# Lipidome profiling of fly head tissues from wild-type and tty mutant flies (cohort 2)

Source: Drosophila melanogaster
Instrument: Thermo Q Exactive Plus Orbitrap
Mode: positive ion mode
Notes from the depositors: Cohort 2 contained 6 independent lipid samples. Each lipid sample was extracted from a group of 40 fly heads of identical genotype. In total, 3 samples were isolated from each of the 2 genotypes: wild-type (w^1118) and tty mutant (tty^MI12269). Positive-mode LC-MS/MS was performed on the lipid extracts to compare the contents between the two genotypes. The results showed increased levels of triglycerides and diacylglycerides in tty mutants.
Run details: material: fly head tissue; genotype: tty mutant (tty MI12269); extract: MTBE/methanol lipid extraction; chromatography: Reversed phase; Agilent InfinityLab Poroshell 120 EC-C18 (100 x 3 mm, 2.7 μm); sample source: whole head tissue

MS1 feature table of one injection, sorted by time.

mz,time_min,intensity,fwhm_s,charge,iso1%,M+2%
753.599,15.33,1.0e6,10,1,49,-
826.819,15.33,5.6e5,15,-,-,-
812.488,15.33,4.6e5,12,-,-,-
781.674,15.33,4.4e5,10,1,29,-
863.751,15.33,4.2e5,18,-,-,-
758.576,15.33,3.1e5,8,-,-,-
824.732,15.33,3.1e5,9,-,-,-
879.567,15.33,2.3e5,11,-,-,-
776.747,15.33,1.5e5,9,-,-,-
878.779,15.33,1.4e5,3,-,-,-
797.731,15.34,5.5e5,5,-,-,-
491.409,15.34,3.2e5,20,-,-,-
777.641,15.34,1.9e5,8,-,-,-
888.763,15.34,1.9e5,10,1,88,-
800.561,15.34,1.4e5,3,-,-,-
757.573,15.35,7.9e5,6,-,-,-
825.815,15.36,9.5e5,14,-,-,-
776.665,15.36,7.8e5,3,1,26,-
845.741,15.36,5.0e5,8,-,-,-
823.746,15.36,3.6e5,6,-,-,-
832.701,15.36,2.9e5,11,-,-,-
466.397,15.36,2.7e5,12,-,-,-
824.605,15.36,2.4e5,11,-,-,-
813.657,15.36,2.2e5,5,-,-,-
876.763,15.36,2.2e5,12,1,57,-
791.614,15.36,2.0e5,10,1,61,-
705.590,15.36,1.7e5,8,-,-,-
450.332,15.36,1.7e5,4,-,-,-
644.597,15.36,1.4e5,7,-,-,-
880.571,15.36,1.3e5,11,-,-,-
479.409,15.38,3.2e5,12,-,-,-
812.675,15.38,3.0e5,9,-,-,-
453.393,15.38,2.4e5,10,-,-,-
727.652,15.39,1.0e6,7,1,13,-
844.737,15.39,6.0e5,11,-,-,-
779.615,15.39,5.9e5,8,-,-,-
791.694,15.39,5.0e5,7,-,-,-
807.689,15.39,4.1e5,9,-,-,-
823.602,15.39,3.6e5,6,-,-,-
850.748,15.39,3.6e5,9,-,-,-
783.588,15.39,3.5e5,8,-,-,-
784.591,15.39,2.8e5,5,-,-,-
847.561,15.39,2.5e5,8,1,70,-
833.705,15.39,2.5e5,5,-,-,-
745.572,15.39,2.2e5,7,-,-,-
782.568,15.39,1.6e5,8,-,-,-
803.766,15.39,1.5e5,5,-,-,-
416.242,15.39,1.4e5,13,-,-,-
464.348,15.40,1.7e5,20,-,-,-
870.753,15.40,1.6e5,6,-,-,-
802.654,15.40,1.4e5,5,-,-,-
823.505,15.41,1.6e5,8,-,-,-
520.444,15.41,1.5e5,9,-,-,-
769.620,15.41,6.8e5,8,-,-,-
741.679,15.41,5.9e5,3,1,33,-
780.618,15.41,2.7e5,8,-,-,-
520.435,15.42,3.1e5,58,-,-,-
734.575,15.42,1.4e5,3,-,-,-
858.753,15.44,1.2e6,11,1,78,-
399.250,15.44,3.3e5,31,-,-,-
802.763,15.44,2.2e5,9,-,-,-
793.630,15.45,1.2e6,10,1,60,15
767.694,15.45,1.1e6,5,-,-,-
733.574,15.45,4.5e5,6,-,-,-
799.601,15.45,3.0e5,5,-,-,-
434.311,15.45,2.8e5,11,-,-,-
689.557,15.45,2.4e5,5,-,-,-
827.824,15.45,1.7e5,12,-,-,-
891.783,15.45,1.6e5,11,-,-,-
817.710,15.46,2.3e5,6,-,-,-
521.439,15.46,1.7e5,5,-,-,-
510.400,15.47,1.5e5,74,-,-,-
493.391,15.47,1.5e5,7,-,-,-
872.768,15.47,1.2e6,15,-,-,-
759.589,15.47,6.2e5,8,1,28,-
309.226,15.47,2.9e5,23,-,-,-
742.670,15.48,9.6e5,9,-,-,-
716.657,15.48,5.4e5,7,-,-,-
721.633,15.48,3.8e5,11,-,-,-
783.638,15.48,1.7e5,3,-,-,-
826.621,15.49,2.2e5,6,-,-,-
781.630,15.50,1.0e6,12,-,-,-
864.763,15.50,4.6e5,15,-,-,-
819.645,15.50,3.3e5,11,-,-,-
760.591,15.50,2.9e5,8,-,-,-
768.669,15.50,1.9e5,5,-,-,-
521.427,15.50,1.9e5,15,-,-,-
825.763,15.51,9.6e5,10,-,-,-
494.428,15.51,7.2e5,10,1,32,-
842.476,15.51,4.4e5,9,1,48,-
837.763,15.51,3.8e5,5,-,-,-
884.769,15.51,2.3e5,11,-,-,-
806.689,15.51,1.7e5,4,-,-,-
738.022,15.51,1.7e5,6,-,-,-
469.415,15.51,1.6e5,10,-,-,-
826.689,15.52,1.9e5,5,-,-,-
743.675,15.52,1.8e5,4,-,-,-
526.431,15.52,1.3e5,5,-,-,-
825.618,15.53,3.7e5,9,-,-,-
771.637,15.53,1.3e6,10,-,-,-
816.696,15.53,7.2e5,6,-,-,-
782.633,15.53,6.9e5,11,-,-,-
785.603,15.53,4.6e5,12,-,-,-
851.633,15.53,4.0e5,10,-,-,-
865.767,15.53,3.4e5,17,-,-,-
463.345,15.54,8.7e5,66,-,-,-
536.956,15.54,1.5e5,7,-,-,-
807.647,15.55,5.1e5,10,-,-,-
890.779,15.55,2.7e5,10,-,-,-
758.569,15.55,2.3e5,12,-,-,-
747.648,15.55,1.9e5,8,-,-,-
731.615,15.56,7.8e5,11,1,58,-
873.772,15.56,7.5e5,17,-,-,-
729.670,15.56,5.9e5,10,-,-,-
840.707,15.56,5.5e5,9,-,-,-
852.636,15.56,2.6e5,7,-,-,-
739.296,15.56,1.8e5,9,-,-,-
481.424,15.57,4.2e5,13,-,-,-
786.605,15.57,3.3e5,15,-,-,-
768.687,15.59,1.0e6,8,-,-,-
817.610,15.59,7.9e5,10,-,-,-
852.764,15.59,4.1e5,6,-,-,-
854.849,15.59,3.4e5,20,-,-,-
520.444,15.59,2.7e5,7,-,-,-
828.647,15.59,2.6e5,7,-,-,-
878.777,15.59,2.4e5,7,-,-,-
450.332,15.59,2.0e5,10,-,-,-
434.310,15.59,1.8e5,5,-,-,-
764.005,15.60,1.6e5,8,-,-,-
566.912,15.60,1.3e5,6,-,-,-
796.630,15.61,9.3e5,10,1,46,-
818.612,15.61,6.5e5,9,1,22,-
519.440,15.61,6.1e5,15,-,-,-
811.618,15.61,4.7e5,8,-,-,-
808.650,15.61,3.1e5,10,-,-,-
755.685,15.62,1.2e6,9,1,18,-
882.731,15.62,9.5e5,8,1,70,-
896.748,15.62,6.0e5,9,1,70,-
815.664,15.62,5.3e5,11,-,-,-
507.440,15.62,3.3e5,11,-,-,-
772.639,15.62,3.2e5,5,-,-,-
533.883,15.62,2.3e5,8,-,-,-
729.561,15.62,1.9e5,6,-,-,-
464.348,15.62,1.7e5,6,-,-,-
550.628,15.63,1.6e5,5,-,-,-
472.435,15.65,4.0e5,13,-,-,-
841.709,15.65,3.3e5,11,-,-,-
844.736,15.65,3.2e5,3,-,-,-
877.650,15.65,2.5e5,3,-,-,-
402.227,15.65,2.3e5,19,-,-,-
798.656,15.65,2.0e5,7,-,-,-
465.393,15.65,2.0e5,3,-,-,-
745.556,15.65,2.0e5,10,-,-,-
799.620,15.65,1.8e5,5,-,-,-
315.122,15.65,1.7e5,7,-,-,-
492.404,15.65,1.6e5,5,-,-,-
853.846,15.66,5.6e5,13,-,-,-
884.737,15.66,2.2e5,7,-,-,-
742.536,15.67,3.2e5,7,-,-,-
854.721,15.67,2.7e5,4,-,-,-
573.487,15.67,1.9e5,7,-,-,-
554.425,15.67,1.7e5,12,-,-,-
689.558,15.67,1.5e5,6,-,-,-
642.478,15.67,1.5e5,4,-,-,-
819.716,15.69,1.1e6,6,1,16,-
761.604,15.69,2.1e5,4,-,-,-
795.725,15.70,1.1e6,3,-,-,-
523.462,15.70,2.0e5,6,-,-,-
533.456,15.70,2.0e5,8,-,-,-
839.778,15.72,1.2e6,10,-,-,-
787.619,15.72,6.6e5,4,-,-,-
912.800,15.72,3.8e5,12,1,86,-
497.447,15.72,2.6e5,4,-,-,-
867.559,15.72,1.9e5,6,-,-,-
510.400,15.72,1.5e5,4,-,-,-
809.662,15.73,7.6e5,10,1,62,-
926.815,15.73,3.4e5,11,-,-,-
847.676,15.73,3.0e5,9,-,-,-
766.018,15.73,2.2e5,8,-,-,-
796.700,15.73,1.9e5,4,-,-,-
827.778,15.73,5.0e5,7,-,-,-
750.558,15.73,1.4e5,10,-,-,-
807.715,15.74,9.4e5,6,-,-,-
496.443,15.74,8.3e5,8,-,-,-
813.763,15.74,4.9e5,7,-,-,-
853.650,15.74,3.1e5,12,-,-,-
767.364,15.74,2.7e5,7,-,-,-
730.531,15.74,1.7e5,6,-,-,-
749.664,15.75,5.6e5,7,-,-,-
927.818,15.75,3.0e5,5,-,-,-
758.569,15.75,2.4e5,6,-,-,-
406.279,15.75,1.8e5,10,-,-,-
866.556,15.78,1.0e6,12,-,-,-
840.780,15.78,2.9e5,7,-,-,-
793.414,15.78,2.4e5,11,-,-,-
822.715,15.78,1.6e5,7,-,-,-
868.738,15.79,9.3e5,12,-,-,-
565.910,15.79,6.1e5,17,-,-,-
879.664,15.79,3.0e5,13,-,-,-
799.667,15.80,1.2e6,12,-,-,-
550.490,15.80,4.9e5,7,-,-,-
854.798,15.80,2.6e5,7,-,-,-
521.424,15.80,2.2e5,8,-,-,-
547.471,15.83,1.2e6,12,-,-,-
757.701,15.83,2.9e5,3,-,-,-
523.462,15.83,2.3e5,3,-,-,-
759.645,15.84,2.6e5,9,-,-,-
813.636,15.85,4.6e5,10,-,-,-
835.678,15.85,3.1e5,5,-,-,-
535.471,15.85,3.1e5,10,-,-,-
784.721,15.85,2.3e5,3,-,-,-
796.718,15.86,1.3e6,10,-,-,-
869.739,15.86,9.3e5,7,-,-,-
905.824,15.86,6.9e5,7,-,-,-
548.475,15.86,5.9e5,10,1,27,-
775.679,15.86,3.8e5,8,-,-,-
791.998,15.86,2.8e5,7,-,-,-
788.677,15.86,2.0e5,7,-,-,-
360.180,15.86,1.8e5,6,-,-,-
521.437,15.86,1.7e5,3,-,-,-
823.737,15.87,2.0e5,4,-,-,-
554.425,15.87,1.8e5,6,-,-,-
550.460,15.87,1.4e5,4,-,-,-
894.752,15.88,3.6e5,9,1,63,-
800.672,15.88,3.0e5,12,-,-,-
329.006,15.88,2.4e5,6,-,-,-
573.487,15.89,3.1e5,9,-,-,-
728.558,15.89,2.8e5,5,-,-,-
880.667,15.89,1.9e5,5,-,-,-
402.227,15.90,1.9e5,10,-,-,-
785.662,15.92,1.3e6,10,1,58,21
822.734,15.92,1.1e6,8,-,-,-
848.751,15.92,3.8e5,5,-,-,-
757.701,15.92,2.3e5,8,-,-,-
566.911,15.92,2.0e5,6,-,-,-
574.491,15.92,1.5e5,5,-,-,-
492.404,15.92,1.4e5,8,-,-,-
520.435,15.92,2.0e5,17,-,-,-
882.879,15.92,2.0e5,3,-,-,-
594.943,15.92,1.8e5,6,-,-,-
737.646,15.92,1.7e5,9,-,-,-
464.348,15.92,1.6e5,5,-,-,-
392.287,15.92,1.3e5,8,-,-,-
445.277,15.92,1.3e5,5,-,-,-
940.831,15.94,5.3e5,7,-,-,-
379.335,15.94,1.9e5,7,-,-,-
838.524,15.94,1.6e5,4,-,-,-
854.806,15.95,6.8e5,10,1,31,-
875.707,15.95,3.5e5,9,1,67,-
500.370,15.95,3.5e5,5,-,-,-
955.849,15.95,3.5e5,9,-,-,-
598.452,15.95,1.9e5,4,-,-,-
550.628,15.95,1.6e5,4,-,-,-
775.680,15.96,2.1e5,3,-,-,-
837.691,15.97,6.0e5,9,1,59,-
941.834,15.97,4.4e5,6,-,-,-
881.878,15.97,2.2e5,7,-,-,-
492.404,15.97,2.1e5,5,-,-,-
731.576,15.97,1.6e5,5,-,-,-
815.652,15.98,3.5e5,11,-,-,-
774.666,15.98,3.4e5,8,-,-,-
764.573,15.98,2.9e5,35,-,-,-
406.279,15.98,1.5e5,11,-,-,-
642.478,15.98,1.4e5,5,-,-,-
629.133,15.98,1.3e5,3,-,-,-
880.716,15.98,1.2e6,11,1,59,31
954.847,15.98,4.8e5,8,-,-,-
841.795,15.98,2.7e5,3,-,-,-
524.475,15.98,2.6e5,12,-,-,-
863.689,15.98,2.4e5,4,-,-,-
825.734,15.98,2.0e5,4,-,-,-
824.731,15.98,1.9e5,3,-,-,-
893.584,15.99,6.2e5,17,1,70,-
795.433,15.99,2.2e5,9,-,-,-
882.828,16.00,3.3e5,10,-,-,-
523.471,16.01,6.2e5,10,-,-,-
794.013,16.01,1.8e5,12,-,-,-
841.667,16.03,4.0e5,16,-,-,-
777.695,16.04,4.9e5,7,-,-,-
881.681,16.04,2.8e5,12,-,-,-
686.503,16.04,2.2e5,8,-,-,-
799.738,16.05,2.7e5,9,-,-,-
850.748,16.05,1.9e5,5,-,-,-
908.843,16.07,2.9e5,11,-,-,-
554.426,16.07,2.0e5,4,-,-,-
576.506,16.08,3.6e5,20,-,-,-
896.769,16.10,8.2e5,12,1,61,-
842.668,16.10,2.6e5,14,-,-,-
402.227,16.10,2.3e5,16,-,-,-
885.700,16.10,2.0e5,10,-,-,-
819.995,16.10,1.9e5,13,-,-,-
629.138,16.10,1.5e5,6,-,-,-
828.702,16.11,2.5e5,12,-,-,-
575.502,16.12,8.5e5,15,-,-,-
907.697,16.12,2.5e5,10,-,-,-
533.884,16.12,2.2e5,31,-,-,-
744.553,16.14,1.9e5,7,-,-,-
765.577,16.14,1.6e5,6,-,-,-
803.711,16.15,3.7e5,13,-,-,-
598.452,16.15,2.3e5,9,-,-,-
825.754,16.15,2.2e5,10,-,-,-
360.180,16.15,1.8e5,10,-,-,-
549.455,16.16,2.5e5,3,-,-,-
535.471,16.16,1.5e5,15,-,-,-
827.698,16.17,1.1e6,13,-,-,-
554.425,16.17,1.4e5,8,-,-,-
380.338,16.17,1.7e5,8,-,-,-
814.696,16.18,6.3e5,11,1,47,-
877.724,16.19,1.3e6,7,-,-,-
850.763,16.19,9.9e5,9,-,-,-
884.769,16.19,4.6e5,8,1,80,-
900.797,16.19,4.4e5,4,-,-,-
829.728,16.19,2.5e5,5,-,-,-
573.487,16.19,2.2e5,9,-,-,-
817.711,16.19,2.0e5,9,-,-,-
374.326,16.20,1.5e5,8,-,-,-
575.470,16.20,1.4e5,6,-,-,-
813.693,16.21,1.3e6,9,-,-,-
379.335,16.21,5.2e5,7,-,-,-
784.728,16.21,3.9e5,4,-,-,-
712.644,16.21,3.2e5,9,1,41,-
492.404,16.21,2.6e5,15,-,-,-
838.766,16.21,2.1e5,6,-,-,-
839.708,16.22,1.2e6,6,1,50,-
878.726,16.22,9.2e5,6,1,41,-
520.435,16.22,2.4e5,7,-,-,-
750.660,16.22,2.2e5,6,-,-,-
719.690,16.22,2.1e5,6,-,-,-
876.781,16.23,2.4e5,5,-,-,-
867.819,16.24,8.8e5,8,-,-,-
406.279,16.24,2.5e5,5,-,-,-
750.557,16.24,2.1e5,7,-,-,-
867.682,16.24,3.1e5,9,1,39,-
865.724,16.24,3.0e5,8,1,52,-
841.715,16.24,2.6e5,8,-,-,-
710.628,16.24,2.0e5,8,-,-,-
686.504,16.24,2.0e5,8,-,-,-
730.573,16.24,1.9e5,8,-,-,-
438.378,16.24,1.7e5,7,-,-,-
744.553,16.24,1.5e5,10,-,-,-
852.792,16.26,4.1e5,3,-,-,-
868.821,16.26,4.1e5,5,-,-,-
736.644,16.26,1.8e5,9,-,-,-
828.790,16.27,2.9e5,12,-,-,-
901.799,16.27,2.5e5,11,-,-,-
910.715,16.27,2.0e5,3,-,-,-
822.003,16.28,1.5e5,10,-,-,-
523.471,16.29,6.6e5,9,1,43,-
843.682,16.29,4.8e5,8,1,59,-
579.525,16.29,1.5e5,4,-,-,-
899.875,16.30,5.7e5,10,1,63,-
805.727,16.30,4.6e5,11,-,-,-
914.893,16.30,3.7e5,8,-,-,-
882.838,16.30,3.4e5,9,-,-,-
823.501,16.30,2.6e5,5,-,-,-
852.761,16.30,2.0e5,9,-,-,-
801.694,16.30,1.8e5,3,-,-,-
921.614,16.31,2.9e5,13,1,61,-
313.273,16.31,1.5e5,13,-,-,-
578.521,16.32,6.5e5,16,-,-,-
913.891,16.32,4.8e5,11,-,-,-
915.898,16.32,1.8e5,5,-,-,-
718.537,16.33,1.3e5,5,-,-,-
566.911,16.34,1.6e5,27,-,-,-
551.493,16.35,1.7e5,7,-,-,-
823.011,16.35,1.4e5,6,-,-,-
910.859,16.36,3.7e5,9,-,-,-
887.716,16.37,1.9e5,6,-,-,-
831.742,16.38,4.1e5,5,-,-,-
450.332,16.39,1.8e5,7,-,-,-
847.988,16.39,1.8e5,11,-,-,-
914.735,16.39,1.7e5,12,-,-,-
832.806,16.39,1.4e5,11,-,-,-
849.552,16.41,1.7e5,14,-,-,-
768.696,16.42,1.5e5,7,-,-,-
886.784,16.43,9.5e5,20,-,-,-
575.503,16.43,7.2e5,13,-,-,-
856.733,16.43,3.3e5,11,-,-,-
510.399,16.43,1.9e5,3,-,-,-
935.727,16.43,3.2e5,13,-,-,-
610.183,16.43,1.9e5,4,-,-,-
844.686,16.43,1.4e5,5,-,-,-
840.782,16.44,2.5e5,8,-,-,-
577.480,16.44,2.4e5,5,-,-,-
810.755,16.45,1.1e6,13,-,-,-
742.537,16.45,1.6e5,9,-,-,-
847.980,16.45,1.3e5,10,-,-,-
878.797,16.46,5.3e5,8,-,-,-
870.701,16.46,3.0e5,12,-,-,-
859.757,16.46,2.0e5,5,-,-,-
563.503,16.49,1.5e5,13,-,-,-
903.819,16.49,8.9e5,10,-,-,-
804.707,16.49,2.8e5,7,-,-,-
603.534,16.49,2.4e5,3,-,-,-
913.732,16.49,2.4e5,13,-,-,-
896.716,16.49,1.7e5,7,-,-,-
536.957,16.49,1.7e5,22,-,-,-
841.725,16.51,1.3e6,10,1,62,17
887.788,16.51,7.8e5,16,-,-,-
811.758,16.51,7.1e5,13,-,-,-
